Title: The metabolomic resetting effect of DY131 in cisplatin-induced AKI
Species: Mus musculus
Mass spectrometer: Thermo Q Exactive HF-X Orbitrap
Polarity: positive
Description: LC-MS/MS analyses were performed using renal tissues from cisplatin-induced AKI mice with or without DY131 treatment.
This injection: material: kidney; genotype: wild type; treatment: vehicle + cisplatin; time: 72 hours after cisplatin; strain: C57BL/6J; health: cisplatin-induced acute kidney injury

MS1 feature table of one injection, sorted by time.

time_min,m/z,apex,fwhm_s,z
2.95,124.1,1.4e5,6,-
2.95,88.1,1.2e5,10,-
2.95,831.6,9.4e4,5,-
2.95,89.1,8.3e4,5,-
2.95,385.3,8.1e4,5,-
2.96,126.1,2.5e5,7,-
2.96,678.5,1.7e5,4,-
2.96,74.1,1.6e5,7,-
2.96,167.1,1.3e5,7,-
2.98,140.0,1.7e5,13,-
2.98,341.3,1.5e5,4,-
2.98,130.1,8.4e4,5,-
2.99,97.0,3.2e5,8,-
2.99,206.1,2.8e5,6,-
2.99,169.1,2.7e5,7,-
2.99,285.1,2.2e5,5,-
2.99,288.3,1.3e5,9,-
2.99,81.0,1.1e5,5,-
2.99,310.2,7.6e4,4,-
2.99,141.1,6.9e4,4,-
3.01,337.3,2.4e5,3,-
3.01,129.1,1.8e5,7,-
3.08,94.0,3.5e5,7,-
3.14,168.0,3.4e5,3,-
3.14,125.1,3.4e5,24,-
3.14,364.1,3.2e5,3,-
3.14,154.0,3.1e5,5,-
3.14,97.0,1.4e5,5,-
3.16,113.0,4.0e5,5,-
3.16,719.1,3.9e5,5,-
3.16,122.1,2.4e5,5,-
3.16,285.1,2.3e5,21,-
3.16,810.6,2.2e5,6,-
3.16,446.1,2.0e5,4,-
3.16,195.0,1.7e5,5,-
3.16,169.1,1.7e5,4,-
3.16,872.1,1.5e5,4,-
3.17,177.1,4.1e5,8,-
3.17,179.0,4.0e5,6,-
3.17,340.0,3.2e5,5,-
3.17,363.2,2.3e5,4,-
3.17,336.1,2.2e5,5,-
3.20,188.1,3.6e5,6,-
3.22,239.1,2.3e5,6,-
3.22,157.0,1.9e5,7,-
3.22,135.6,1.3e5,10,-
3.22,186.1,1.2e5,5,-
3.22,148.0,1.1e5,9,-
3.22,361.2,1.0e5,4,-
3.22,150.1,3.8e4,7,-
3.23,169.1,3.0e5,16,-
3.23,272.1,2.4e5,9,-
3.23,809.7,2.4e5,6,-
3.23,210.2,1.6e5,5,-
3.23,314.2,1.1e5,4,-
3.23,353.2,1.0e5,5,-
3.23,127.1,9.5e4,17,-
3.23,132.1,8.3e4,24,-
3.23,256.3,7.8e4,25,-
3.25,247.1,1.5e5,16,-
3.25,175.0,9.2e4,13,-
3.25,98.1,8.7e4,15,-
3.25,118.1,8.5e4,28,-
3.25,766.5,7.4e4,13,-
3.25,120.1,7.3e4,17,-
3.26,97.0,2.1e5,17,-
3.26,572.3,1.7e5,4,-
3.26,866.6,1.6e5,5,-
3.26,257.1,1.3e5,4,-
3.26,326.1,1.2e5,18,-
3.26,236.1,7.5e4,5,-
3.26,152.1,6.9e4,14,-
3.26,740.5,6.5e4,11,-
3.26,155.1,3.5e4,9,-
3.28,729.6,3.5e5,7,-
3.28,279.2,2.1e5,5,-
3.28,482.4,1.9e5,5,-
3.28,554.3,1.7e5,5,-
3.28,141.1,8.6e4,16,-
3.28,170.1,6.1e4,5,-
3.29,530.3,2.1e5,4,-
3.29,194.2,8.7e4,24,-
3.29,310.2,7.7e4,24,-
3.31,725.6,3.9e5,8,-
3.31,248.1,2.6e5,5,-
3.31,199.0,2.4e5,23,-
3.31,225.0,8.8e4,6,-
3.31,252.2,3.9e4,5,-
3.31,117.1,2.9e4,6,-
3.32,220.0,3.4e5,9,-
3.32,723.5,1.6e5,6,-
3.32,140.1,1.6e5,11,-
3.32,741.5,1.5e5,7,1
3.32,391.8,1.3e5,5,-
3.32,690.6,1.2e5,7,-
3.32,90.1,1.1e5,23,-
3.32,722.5,1.1e5,5,-
3.32,721.5,8.8e4,5,-
3.32,717.6,7.0e4,5,-
3.34,452.4,3.8e5,5,-
